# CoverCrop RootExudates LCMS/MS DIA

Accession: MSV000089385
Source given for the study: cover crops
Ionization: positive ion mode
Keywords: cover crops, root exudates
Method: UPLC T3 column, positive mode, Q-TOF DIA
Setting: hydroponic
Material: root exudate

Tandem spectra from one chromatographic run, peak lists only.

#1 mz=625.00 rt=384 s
strong (>30%): 151.033 236.144 353.229 425.251 449.337 455.225 579.220 607.330
medium (5-30%): 84.960 114.092 133.088 145.050 149.024 201.046 222.128 233.112 266.192 279.094 369.197 423.235 423.362 437.342 439.356 450.341 456.229 521.330 557.306 618.351

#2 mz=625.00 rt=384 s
strong (>30%): 151.034 236.144 353.230 449.337 455.225 579.220
medium (5-30%): 84.960 114.092 149.024 201.047 222.128 230.119 237.147 266.191 267.120 279.093 369.195 421.345 423.234 423.361 425.251 439.356 441.210 450.340 456.230 521.330 607.331 618.348

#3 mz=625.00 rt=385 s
strong (>30%): 236.144 353.229 449.338 455.226
medium (5-30%): 84.960 91.054 114.092 149.024 151.035 201.047 266.192 279.094 354.232 367.258 369.195 421.346 423.236 423.362 425.249 439.357 441.211 450.341 456.230 457.368 499.238 521.329 579.221 607.329

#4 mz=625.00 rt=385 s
strong (>30%): 236.144 353.230 439.358 449.337 455.226 457.368
medium (5-30%): 84.960 114.092 151.037 201.046 266.192 279.094 354.234 369.195 421.346 423.235 423.362 440.360 441.211 450.340 458.371 475.377 497.142 499.239 521.329 597.378 607.329 615.390

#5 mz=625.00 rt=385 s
strong (>30%): 236.144 353.229 421.346 439.357 449.337 457.367 469.330 521.329
medium (5-30%): 114.092 191.180 266.191 279.094 354.233 369.196 409.257 423.361 440.360 441.211 450.341 451.323 455.226 458.370 475.378 497.142 499.238 597.378 607.331 615.389

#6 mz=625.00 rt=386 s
strong (>30%): 353.229 421.346 423.361 439.356 449.337 451.322 457.367 469.330 470.335 497.142 521.328
medium (5-30%): 84.960 114.092 191.180 201.047 236.144 266.191 279.094 369.196 409.255 440.360 458.370 475.379 499.238 597.377 601.320 607.330 615.387

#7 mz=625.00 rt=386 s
strong (>30%): 439.354 451.321 457.366 469.331 521.329
medium (5-30%): 84.960 114.092 149.023 201.047 236.144 266.191 279.094 353.229 409.256 421.346 423.359 440.359 449.336 452.324 470.335 475.378 497.142 499.238 505.219 597.376 601.318 607.330 615.390

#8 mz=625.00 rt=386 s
strong (>30%): 451.321 469.331 521.329 601.320
medium (5-30%): 84.960 114.092 133.088 149.023 201.047 265.108 266.191 279.095 353.231 409.256 421.345 423.235 423.361 439.354 452.325 457.367 470.334 497.143 499.240 505.219 571.981 572.316 602.324 607.329

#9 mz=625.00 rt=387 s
strong (>30%): 84.960 266.193 451.322 469.333 497.143 505.222 521.331 601.321
medium (5-30%): 81.070 89.060 91.055 95.086 114.092 133.086 149.025 201.048 207.068 279.095 349.201 409.257 425.253 437.342 439.358 470.338 499.240 571.984 572.317 602.324

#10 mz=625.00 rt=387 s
strong (>30%): 84.960 133.088 266.192 425.251 437.342 439.354 451.321 455.352 469.331 497.142 521.329 601.319
medium (5-30%): 114.091 119.086 149.024 201.048 207.065 279.094 349.197 351.215 407.243 419.331 470.335 498.231 505.221 519.386 565.356 602.324

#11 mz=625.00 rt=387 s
strong (>30%): 419.331 437.341 438.345 455.352 469.331 498.229 521.329 601.318
medium (5-30%): 84.960 114.092 133.087 149.023 201.047 266.191 279.095 349.198 425.249 439.355 451.321 456.356 473.361 497.141 498.731 499.236 519.388 565.355 595.363 613.372

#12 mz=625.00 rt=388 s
strong (>30%): 419.331 437.342 455.352 498.230
medium (5-30%): 84.960 114.092 149.024 201.047 266.191 279.094 299.092 407.332 420.335 421.346 425.250 438.345 439.354 456.354 473.362 497.144 498.732 499.235 519.388 521.329 565.356 595.363 601.319 613.372
